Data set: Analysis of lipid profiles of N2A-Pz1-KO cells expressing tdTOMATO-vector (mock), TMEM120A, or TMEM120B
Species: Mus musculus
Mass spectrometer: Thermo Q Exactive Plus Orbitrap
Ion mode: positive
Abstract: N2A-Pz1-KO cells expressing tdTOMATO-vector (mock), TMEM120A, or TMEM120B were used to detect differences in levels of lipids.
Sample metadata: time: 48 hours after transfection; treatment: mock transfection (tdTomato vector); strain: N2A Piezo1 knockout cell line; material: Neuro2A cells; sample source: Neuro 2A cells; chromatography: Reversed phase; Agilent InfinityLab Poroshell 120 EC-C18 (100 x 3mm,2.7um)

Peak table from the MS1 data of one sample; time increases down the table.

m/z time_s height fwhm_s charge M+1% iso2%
452.482 840 1.9e5 7 - - -
872.671 840 1.7e5 7 - - -
862.630 840 5.5e5 11 - - -
821.623 840 5.2e5 22 - - -
825.666 840 3.6e5 5 - - -
898.249 840 2.7e5 9 - - -
583.529 840 2.6e5 10 - - -
785.624 840 2.0e5 10 - - -
838.558 840 2.0e5 8 - - -
613.642 840 1.6e5 9 - - -
756.634 841 3.5e5 12 1 60 -
484.450 841 3.2e5 8 - - -
781.616 841 1.9e5 15 - - -
802.620 841 6.8e5 11 - - -
736.611 841 2.8e5 16 - - -
502.292 841 2.1e5 10 - - -
780.610 841 2.1e5 15 - - -
906.354 841 1.9e5 5 - - -
662.591 841 1.1e5 5 - - -
481.508 842 5.2e5 9 1 38 -
529.461 842 2.6e5 11 1 55 -
485.454 842 1.9e5 3 - - -
792.610 842 1.5e5 9 - - -
1032.248 842 1.2e5 4 - - -
875.719 842 4.5e5 8 - - -
721.556 842 3.4e5 6 - - -
570.508 842 2.1e5 14 1 51 -
799.099 842 2.0e5 7 - - -
920.635 842 1.6e5 16 - - -
778.602 843 2.3e5 4 2 146 -
766.611 843 1.8e5 7 - - -
329.341 843 1.4e5 4 - - -
844.638 844 3.4e5 12 - - -
1172.906 844 2.0e5 6 - - -
365.338 844 1.9e5 9 - - -
716.521 844 1.5e5 9 - - -
801.110 844 2.8e5 5 - - -
607.380 844 2.2e5 5 - - -
767.582 845 6.1e5 12 - - -
312.333 845 4.5e5 5 - - -
787.100 845 2.5e5 6 - - -
632.524 845 1.8e5 7 - - -
826.570 845 1.6e5 14 - - -
787.907 845 1.4e5 8 - - -
820.583 845 3.4e5 15 - - -
876.723 845 2.9e5 10 - - -
851.681 845 1.9e5 5 - - -
478.292 845 1.4e5 11 - - -
800.107 846 6.4e5 9 - - -
826.630 846 4.8e5 16 1 43 -
687.441 846 1.5e5 13 - - -
737.545 846 6.5e5 12 - - -
805.357 846 5.5e5 10 1 37 -
778.589 846 4.3e5 7 1 44 -
888.325 846 3.4e5 10 - - -
1020.345 846 1.9e5 12 - - -
732.269 846 1.8e5 13 - - -
539.522 846 1.6e5 7 - - -
724.513 846 1.4e5 11 - - -
789.318 846 1.3e5 7 - - -
710.517 847 2.2e5 7 - - -
816.572 847 1.7e5 8 - - -
607.389 847 1.5e5 3 - - -
618.566 847 5.3e5 13 1 50 -
548.539 847 2.8e5 5 - - -
979.320 847 2.7e5 6 - - -
683.489 847 2.6e5 8 - - -
860.636 847 1.7e5 11 - - -
564.467 847 1.5e5 9 - - -
686.438 848 5.2e5 11 - - -
922.651 848 2.1e5 8 - - -
808.664 848 1.7e5 9 - - -
309.226 848 1.5e5 7 - - -
749.578 848 6.5e5 11 - - -
560.515 848 4.9e5 10 - - -
723.510 848 2.6e5 11 - - -
846.669 848 2.4e5 7 - - -
608.524 848 2.4e5 18 - - -
807.629 848 2.3e5 8 - - -
694.495 848 2.2e5 11 - - -
609.527 848 1.7e5 6 - - -
658.561 848 1.6e5 12 - - -
1021.349 848 1.6e5 8 - - -
792.645 848 1.5e5 12 - - -
605.531 848 1.4e5 11 - - -
775.658 848 1.2e5 5 - - -
888.646 848 1.2e5 5 - - -
823.639 849 5.9e5 12 - - -
756.579 849 5.8e5 8 - - -
962.294 849 3.6e5 11 - - -
875.691 849 2.5e5 6 - - -
549.543 849 1.6e5 6 - - -
831.693 849 1.0e5 6 - - -
790.559 850 4.3e5 26 - - -
721.505 850 2.9e5 8 - - -
946.717 850 2.2e5 6 - - -
605.549 850 2.2e5 12 - - -
650.004 850 1.7e5 5 - - -
793.630 850 1.5e5 6 - - -
785.624 850 1.2e5 3 - - -
833.673 850 9.9e4 6 - - -
700.571 850 9.8e4 3 - - -
563.464 850 3.5e5 11 - - -
874.687 850 3.2e5 12 - - -
806.625 850 3.0e5 14 - - -
738.548 850 2.2e5 10 - - -
821.586 850 1.8e5 21 - - -
848.692 850 1.6e5 9 - - -
495.236 850 1.1e5 8 - - -
982.269 851 3.9e5 11 - - -
819.569 851 1.4e5 10 - - -
606.526 851 1.0e5 4 - - -
732.579 851 5.7e5 12 1 23 -
762.627 851 5.4e5 8 - - -
592.565 851 5.4e5 10 - - -
541.482 851 4.0e5 9 1 33 -
776.555 851 2.2e5 13 1 54 -
915.751 851 1.5e5 7 - - -
504.308 851 1.4e5 13 - - -
801.111 851 1.2e5 5 - - -
568.501 851 1.1e5 11 - - -
780.551 851 8.9e4 6 - - -
783.652 851 7.9e4 5 - - -
847.688 852 2.5e5 9 - - -
645.585 852 1.5e5 10 - - -
403.232 852 1.2e5 2 - - -
860.672 852 1.2e5 15 - - -
813.116 852 3.0e5 10 - - -
367.335 852 1.6e5 10 - - -
596.524 852 1.4e5 8 - - -
897.637 852 1.1e5 12 - - -
676.607 852 9.2e4 4 - - -
525.478 852 8.5e4 4 - - -
593.569 853 2.6e5 10 - - -
372.318 853 9.0e4 7 - - -
800.670 853 6.4e5 12 1 36 -
865.650 853 3.9e5 10 - - -
550.491 853 2.9e5 4 - - -
892.662 853 2.3e5 12 - - -
780.110 853 1.7e5 8 - - -
918.678 853 1.3e5 5 - - -
574.555 853 1.3e5 10 - - -
825.617 853 1.1e5 5 - - -
689.643 853 1.0e5 11 - - -
947.720 853 9.0e4 5 - - -
510.524 853 7.9e4 4 - - -
589.479 854 4.3e5 9 - - -
644.581 854 3.2e5 12 - - -
905.352 854 2.2e5 11 - - -
833.647 854 1.3e5 8 - - -
861.676 854 8.5e4 4 - - -
481.311 854 1.4e5 15 - - -
696.612 854 1.1e5 3 - - -
792.588 854 1.1e5 9 - - -
835.602 854 1.1e5 3 - - -
550.628 854 1.0e5 28 - - -
586.530 855 6.2e5 11 1 21 -
658.540 855 3.6e5 9 1 46 -
1061.284 855 1.6e5 10 - - -
612.556 855 1.0e5 6 - - -
758.592 855 8.5e4 3 - - -
760.218 855 3.9e5 10 - - -
567.497 855 2.8e5 11 - - -
896.634 855 2.1e5 15 - - -
870.620 855 8.3e4 5 - - -
549.487 856 6.4e5 11 - - -
590.483 856 1.7e5 9 - - -
670.444 856 1.4e5 5 - - -
846.600 856 1.1e5 9 - - -
624.420 856 1.1e5 4 - - -
888.646 856 9.0e4 7 - - -
353.174 856 8.4e4 7 - - -
888.325 856 3.9e5 8 1 42 -
612.545 856 3.5e5 12 - - -
508.339 856 2.6e5 10 - - -
1077.307 856 2.2e5 10 1 44 -
689.574 856 1.2e5 11 - - -
480.308 857 5.5e5 11 - - -
822.600 857 5.0e5 10 1 48 -
1060.281 857 3.3e5 9 - - -
893.666 857 1.4e5 10 - - -
580.565 857 1.3e5 10 - - -
878.815 857 1.3e5 10 - - -
816.572 857 1.3e5 6 - - -
704.575 857 1.1e5 9 - - -
973.736 857 1.0e5 6 - - -
835.725 857 9.5e4 6 - - -
850.744 857 7.2e4 5 - - -
759.221 858 4.2e5 12 - - -
718.597 858 4.1e5 9 1 48 -
761.219 858 1.7e5 11 - - -
542.513 858 1.2e5 13 - - -
340.292 858 8.6e4 3 - - -
606.508 858 7.8e4 8 - - -
878.683 858 2.7e5 12 1 48 -
875.755 858 2.7e5 9 - - -
1177.828 858 2.3e5 8 1 68 -
845.607 858 1.3e5 10 - - -
593.513 858 1.2e5 4 - - -
806.604 858 1.1e5 18 - - -
